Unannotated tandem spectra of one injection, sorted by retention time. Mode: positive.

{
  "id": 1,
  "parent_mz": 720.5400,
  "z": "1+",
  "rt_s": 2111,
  "mz_array": [183.9882, 184.9788, 185.9830, 359.1985, 362.1988, 702.4836],
  "intensity_array": [100, 25, 8, 6, 20, 9]
}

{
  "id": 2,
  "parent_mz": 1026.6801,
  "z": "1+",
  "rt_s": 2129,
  "mz_array": [520.5675, 521.6112, 522.6497, 540.6625, 558.5750, 682.6316, 683.6177, 684.7469, 702.5984, 840.7488, 841.5801, 846.6407, 864.7549, 1007.2115, 1008.7190, 1009.5902],
  "intensity_array": [11, 15, 12, 9, 2, 3, 4, 6, 3, 2, 4, 13, 12, 2, 100, 4]
}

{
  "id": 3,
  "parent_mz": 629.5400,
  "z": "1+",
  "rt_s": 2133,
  "mz_array": [163.0928, 173.0676, 175.1332, 189.1093, 201.0945, 203.1096, 253.2084, 267.2279, 269.1836, 270.1735, 271.1970, 289.2086, 327.3503, 341.2946, 342.2889, 343.2902, 345.2639, 555.4622, 573.4519, 611.6418, 612.3592],
  "intensity_array": [3, 2, 2, 3, 3, 3, 2, 5, 3, 2, 9, 7, 2, 100, 48, 25, 24, 3, 4, 6, 8]
}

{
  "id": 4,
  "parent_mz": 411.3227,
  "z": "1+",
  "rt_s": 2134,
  "mz_array": [92.9607, 99.1259, 134.0638, 191.1163, 233.1422, 259.8963, 299.1976, 327.0750, 329.2361, 340.2302, 355.2581, 369.1229, 379.8264, 396.2918, 411.3169],
  "intensity_array": [4, 4, 4, 5, 4, 4, 10, 14, 6, 8, 58, 15, 4, 12, 100]
}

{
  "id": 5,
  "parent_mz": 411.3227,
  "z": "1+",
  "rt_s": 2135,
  "mz_array": [133.0659, 229.2306, 243.1468, 271.1348, 285.2271, 287.2827, 299.2444, 327.2291, 337.2410, 351.2971, 354.2788, 355.2320, 355.8386, 369.1504, 375.3484, 383.3412, 393.3065, 394.2953, 396.3292],
  "intensity_array": [2, 3, 2, 4, 5, 3, 8, 2, 3, 4, 6, 100, 7, 17, 4, 5, 42, 4, 7]
}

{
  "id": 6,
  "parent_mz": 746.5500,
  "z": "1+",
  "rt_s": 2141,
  "mz_array": [184.0165, 185.0284, 186.0323, 339.2727, 359.2680, 361.3320, 362.2133, 386.2073, 388.2482, 605.6042, 622.5010, 728.5335, 729.5070],
  "intensity_array": [100, 20, 8, 3, 9, 3, 3, 10, 36, 11, 2, 11, 2]
}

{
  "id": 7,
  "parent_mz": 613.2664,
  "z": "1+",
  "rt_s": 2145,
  "mz_array": [239.1916, 327.2772, 339.9770, 501.3429, 557.3897, 595.5276, 596.2533],
  "intensity_array": [43, 8, 16, 3, 25, 14, 100]
}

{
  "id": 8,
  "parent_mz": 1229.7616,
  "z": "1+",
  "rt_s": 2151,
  "mz_array": [366.2231, 419.2032, 495.2631, 522.6407, 540.6213, 541.7286, 646.4218, 690.2415, 702.6475, 716.8508, 743.8096, 748.5745, 824.8666, 832.6768, 864.6777, 875.7249, 876.5995, 905.6401, 929.6533, 944.7346, 987.5677, 1026.8485, 1046.8256, 1047.7897, 1049.7225, 1067.8723, 1100.8704, 1134.9728, 1138.7944, 1144.7294, 1156.8131, 1173.6003, 1176.8920, 1186.9401, 1194.9371, 1211.9478],
  "intensity_array": [31, 5, 5, 18, 100, 4, 4, 17, 14, 5, 14, 6, 5, 8, 66, 10, 6, 15, 8, 6, 7, 89, 7, 6, 6, 25, 5, 5, 9, 5, 13, 9, 7, 6, 7, 26]
}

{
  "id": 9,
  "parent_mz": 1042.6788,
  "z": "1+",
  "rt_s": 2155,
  "mz_array": [538.4957, 556.5145, 718.5905, 880.6583, 1024.8158],
  "intensity_array": [19, 100, 23, 31, 7]
}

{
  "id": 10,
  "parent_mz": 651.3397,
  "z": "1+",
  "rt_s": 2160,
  "mz_array": [184.0435, 193.0691, 277.2462, 295.2740, 321.9821, 341.3006, 459.4107, 539.3044, 594.5123, 595.3840, 632.7018, 634.2692],
  "intensity_array": [3, 3, 7, 73, 36, 5, 3, 4, 3, 57, 3, 100]
}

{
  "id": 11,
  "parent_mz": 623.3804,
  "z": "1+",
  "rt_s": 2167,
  "mz_array": [104.1063, 455.1945, 511.2572, 567.3194, 623.3807],
  "intensity_array": [2, 11, 100, 51, 9]
}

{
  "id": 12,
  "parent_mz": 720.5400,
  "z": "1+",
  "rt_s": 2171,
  "mz_array": [124.9990, 184.0721, 185.0757, 186.0763],
  "intensity_array": [4, 100, 23, 10]
}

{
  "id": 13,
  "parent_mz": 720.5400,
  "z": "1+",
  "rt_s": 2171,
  "mz_array": [183.9895, 184.9844, 186.0020, 238.2029, 336.1820, 357.1956, 359.2082, 360.2516, 362.2133, 364.2377, 385.2556, 579.4862, 596.5016, 702.5094],
  "intensity_array": [100, 28, 10, 4, 94, 4, 3, 4, 9, 9, 47, 5, 3, 23]
}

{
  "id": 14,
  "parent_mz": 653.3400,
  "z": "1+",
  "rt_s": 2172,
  "mz_array": [159.0860, 171.0726, 201.1364, 267.1832, 277.3353, 295.2271, 296.3163, 297.2412, 313.2472, 321.9666, 323.0197, 323.9828, 341.3462, 342.2618, 367.2949, 369.2867, 529.5902, 541.3502, 596.4163, 597.4059, 634.6270, 636.2273, 636.8748],
  "intensity_array": [2, 2, 3, 4, 4, 41, 16, 19, 2, 8, 9, 17, 12, 3, 4, 7, 3, 4, 6, 31, 5, 100, 4]
}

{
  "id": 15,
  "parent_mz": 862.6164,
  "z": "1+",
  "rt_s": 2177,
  "mz_array": [113.0925, 120.9652, 173.8338, 178.2235, 184.0718, 189.9525, 207.9965, 236.0278, 258.0923, 264.2646, 265.2760, 270.1480, 336.1700, 371.3103, 454.6532, 677.5453, 679.5270, 687.2676, 743.9513, 773.0075, 775.5197, 791.8621, 801.8941],
  "intensity_array": [4, 7, 4, 4, 100, 5, 28, 23, 5, 13, 5, 4, 4, 5, 5, 6, 6, 4, 5, 6, 11, 5, 4]
}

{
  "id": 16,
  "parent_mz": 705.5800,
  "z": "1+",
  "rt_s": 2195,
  "mz_array": [183.9787, 184.9668, 185.9921, 687.5646],
  "intensity_array": [100, 33, 13, 18]
}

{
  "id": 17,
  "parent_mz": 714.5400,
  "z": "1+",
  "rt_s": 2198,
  "mz_array": [184.0211, 476.3799, 502.3871, 573.5016, 655.4825],
  "intensity_array": [100, 2, 3, 97, 15]
}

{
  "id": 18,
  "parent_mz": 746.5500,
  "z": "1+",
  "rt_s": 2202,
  "mz_array": [183.9991, 185.0003, 185.9958, 359.2256, 362.2047, 385.2352, 386.2007, 388.2232, 605.5833, 728.5197],
  "intensity_array": [100, 24, 8, 6, 54, 21, 4, 25, 8, 15]
}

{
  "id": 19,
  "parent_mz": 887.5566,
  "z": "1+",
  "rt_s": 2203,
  "mz_array": [104.1065, 128.8278, 162.0030, 172.9387, 182.1855, 182.9406, 184.0719, 185.0755, 203.0498, 213.2066, 228.8146, 233.9222, 234.2625, 247.8267, 252.1455, 265.0053, 268.8221, 269.2262, 281.9004, 283.0169, 286.0349, 286.1594, 287.2330, 301.8430, 341.3032, 443.7995, 525.7132, 560.6428, 605.5441, 627.5184],
  "intensity_array": [5, 3, 2, 2, 3, 2, 100, 11, 3, 3, 3, 2, 2, 2, 2, 4, 2, 3, 2, 94, 3, 2, 3, 2, 9, 3, 3, 2, 14, 6]
}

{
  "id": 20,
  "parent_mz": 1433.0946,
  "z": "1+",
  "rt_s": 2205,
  "mz_array": [685.6212, 703.5671, 717.6831, 730.5495, 731.2701, 744.5552, 913.6208, 1374.1528],
  "intensity_array": [3, 59, 2, 74, 3, 8, 100, 2]
}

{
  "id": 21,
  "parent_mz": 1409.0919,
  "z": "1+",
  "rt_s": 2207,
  "mz_array": [685.6665, 703.5945, 704.5980, 705.6123, 706.5567, 717.6438, 720.6676, 809.6580, 886.8129, 887.7784, 888.7610, 889.6340, 890.3751],
  "intensity_array": [3, 58, 11, 9, 75, 3, 8, 2, 3, 7, 9, 100, 3]
}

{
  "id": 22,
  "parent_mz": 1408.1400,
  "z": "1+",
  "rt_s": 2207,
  "mz_array": [685.6611, 686.6806, 703.6193, 704.6005, 705.6616, 717.6659, 718.6653, 719.7277, 886.6481, 887.6499, 888.7029],
  "intensity_array": [2, 5, 49, 100, 42, 2, 4, 3, 33, 66, 55]
}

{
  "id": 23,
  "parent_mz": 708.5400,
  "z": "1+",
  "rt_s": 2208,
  "mz_array": [124.9990, 184.0720, 185.0756, 186.0763],
  "intensity_array": [4, 100, 26, 12]
}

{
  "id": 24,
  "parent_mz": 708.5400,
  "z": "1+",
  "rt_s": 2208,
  "mz_array": [184.0197, 185.0112, 186.0189, 350.2209, 652.4232],
  "intensity_array": [100, 32, 14, 6, 8]
}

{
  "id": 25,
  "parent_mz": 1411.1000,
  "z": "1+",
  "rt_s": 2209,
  "mz_array": [703.6956, 704.5980, 705.6128, 706.5569, 707.5615, 708.5540, 718.7011, 719.7054, 720.5839, 721.5975, 722.5732, 810.7592, 888.8121, 889.6198, 890.6509, 891.6305, 892.5822],
  "intensity_array": [38, 60, 41, 47, 83, 35, 5, 2, 5, 9, 6, 2, 5, 40, 100, 75, 2]
}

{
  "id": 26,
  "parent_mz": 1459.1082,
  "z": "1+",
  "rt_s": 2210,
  "mz_array": [685.6282, 703.5718, 704.3990, 717.5795, 756.5701, 770.5638, 939.6066, 940.4468],
  "intensity_array": [2, 58, 2, 3, 84, 10, 100, 3]
}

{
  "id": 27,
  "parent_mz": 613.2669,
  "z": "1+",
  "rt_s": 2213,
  "mz_array": [95.0850, 109.1006, 129.9972, 137.1320, 253.0986, 295.1431, 340.0043, 351.2089, 359.8481, 389.1848, 445.2469, 476.8557, 483.3045, 501.3092, 557.3730, 609.7919],
  "intensity_array": [5, 3, 2, 3, 3, 5, 5, 3, 2, 21, 77, 2, 2, 100, 3, 2]
}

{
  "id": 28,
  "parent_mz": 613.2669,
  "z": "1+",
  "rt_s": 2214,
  "mz_array": [239.1749, 327.2406, 339.9419, 501.3605, 557.3981, 595.4261, 596.2070],
  "intensity_array": [17, 3, 6, 9, 100, 6, 37]
}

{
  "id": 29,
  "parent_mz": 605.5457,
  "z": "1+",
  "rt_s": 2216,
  "mz_array": [247.1875, 249.2288, 265.2239, 266.3222, 267.2321, 321.2693, 341.3364, 493.2463, 531.5268, 549.3220, 550.3068, 587.4208],
  "intensity_array": [6, 3, 33, 2, 11, 7, 3, 5, 6, 100, 11, 2]
}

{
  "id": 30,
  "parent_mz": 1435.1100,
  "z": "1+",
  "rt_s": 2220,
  "mz_array": [685.6274, 703.5867, 704.5892, 717.7021, 730.5500, 731.5924, 732.5583, 746.5880, 914.8256, 915.6306, 916.3977],
  "intensity_array": [2, 61, 4, 4, 2, 5, 74, 7, 7, 100, 3]
}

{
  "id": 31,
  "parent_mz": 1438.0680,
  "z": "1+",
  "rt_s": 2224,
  "mz_array": [704.6252, 705.5712, 706.5671, 707.4846, 720.5930, 732.5841, 733.6227, 734.6122, 735.6400, 746.6779, 889.6572, 915.6722, 916.6678, 917.6440, 918.7308, 1379.1582],
  "intensity_array": [3, 4, 89, 4, 12, 100, 6, 6, 2, 13, 5, 7, 5, 8, 5, 7]
}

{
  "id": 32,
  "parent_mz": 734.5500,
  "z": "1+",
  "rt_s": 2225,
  "mz_array": [184.0025, 185.0136, 185.9791, 376.2371],
  "intensity_array": [100, 25, 11, 6]
}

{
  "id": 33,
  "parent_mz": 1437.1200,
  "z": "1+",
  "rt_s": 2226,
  "mz_array": [685.7111, 703.6418, 704.6226, 705.6351, 706.6584, 707.5953, 718.7347, 730.4987, 731.5992, 732.5916, 733.5885, 734.5850, 744.7059, 745.6562, 746.8116, 747.7489, 748.6522, 819.8029, 836.7965, 887.6238, 915.6263, 916.6472, 917.6775, 1377.9548],
  "intensity_array": [3, 39, 65, 28, 21, 16, 5, 15, 18, 44, 78, 42, 3, 3, 6, 7, 6, 4, 4, 2, 40, 100, 89, 4]
}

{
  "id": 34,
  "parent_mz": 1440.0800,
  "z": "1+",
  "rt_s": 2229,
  "mz_array": [706.5574, 707.5621, 708.6534, 720.6052, 721.6533, 722.6860, 732.5837, 733.5669, 734.5660, 735.4938, 746.6640, 747.5962, 748.6095, 889.6254, 890.6956, 891.6458, 915.7395, 916.7577, 917.7469, 1381.0477],
  "intensity_array": [59, 91, 50, 8, 14, 7, 61, 100, 68, 2, 8, 14, 10, 3, 6, 3, 3, 5, 4, 13]
}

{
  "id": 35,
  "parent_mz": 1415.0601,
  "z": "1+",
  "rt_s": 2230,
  "mz_array": [706.5598, 707.5876, 708.5778, 709.5677, 720.6651, 721.5978, 722.5823, 723.6441, 890.6517, 891.6462, 892.6620, 1356.0774],
  "intensity_array": [42, 100, 100, 42, 5, 15, 15, 7, 6, 8, 5, 8]
}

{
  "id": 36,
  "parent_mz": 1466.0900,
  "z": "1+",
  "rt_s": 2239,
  "mz_array": [706.6672, 707.5987, 732.5948, 733.5868, 734.5828, 746.6105, 747.6265, 748.6925, 759.6841, 760.6012, 915.7064, 916.6511, 917.7350, 1407.1588],
  "intensity_array": [4, 2, 59, 100, 65, 7, 15, 9, 3, 6, 3, 5, 4, 8]
}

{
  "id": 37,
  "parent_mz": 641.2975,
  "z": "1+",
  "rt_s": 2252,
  "mz_array": [249.1729, 267.2109, 339.9705, 420.2493, 528.2531, 583.3828, 584.3362, 585.3339, 624.2131],
  "intensity_array": [3, 62, 19, 2, 2, 3, 28, 19, 100]
}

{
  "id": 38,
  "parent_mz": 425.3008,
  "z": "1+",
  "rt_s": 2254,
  "mz_array": [165.0741, 175.1151, 203.1141, 204.1051, 205.1322, 221.1231, 233.1837, 243.0974, 257.1061, 311.1869, 313.1642, 368.2588, 369.2579, 397.3041, 407.2935],
  "intensity_array": [3, 8, 37, 4, 2, 2, 6, 3, 26, 2, 20, 4, 100, 3, 4]
}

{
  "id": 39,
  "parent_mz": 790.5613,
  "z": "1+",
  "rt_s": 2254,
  "mz_array": [183.9906, 605.5435, 606.2271, 649.5251],
  "intensity_array": [27, 100, 5, 13]
}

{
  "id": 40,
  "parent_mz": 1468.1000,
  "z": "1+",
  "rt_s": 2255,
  "mz_array": [703.6001, 704.6548, 707.5040, 708.7028, 732.5973, 733.5798, 734.5864, 735.5881, 736.5751, 746.7004, 747.6047, 748.6066, 749.6224, 750.6130, 759.5789, 760.5890, 761.6229, 762.6561, 764.5869, 765.5846, 778.6949, 779.7258, 917.6494, 918.6835, 919.7258, 947.6798, 948.6265, 1409.1754],
  "intensity_array": [13, 12, 2, 3, 27, 80, 100, 74, 24, 4, 8, 17, 11, 5, 3, 4, 3, 3, 15, 19, 2, 2, 5, 5, 3, 16, 22, 7]
}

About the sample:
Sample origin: Homo sapiens
Mass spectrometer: LTQ Orbitrap Velos
Study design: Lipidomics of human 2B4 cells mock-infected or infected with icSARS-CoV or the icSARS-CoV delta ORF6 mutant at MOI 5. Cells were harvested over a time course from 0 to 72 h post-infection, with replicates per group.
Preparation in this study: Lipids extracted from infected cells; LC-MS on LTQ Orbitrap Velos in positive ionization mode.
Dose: MOI 5
Time: 24 h post-infection
Treatment: icSARS-CoV infection
Material: cells
Method: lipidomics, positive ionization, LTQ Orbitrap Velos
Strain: 2B4
Data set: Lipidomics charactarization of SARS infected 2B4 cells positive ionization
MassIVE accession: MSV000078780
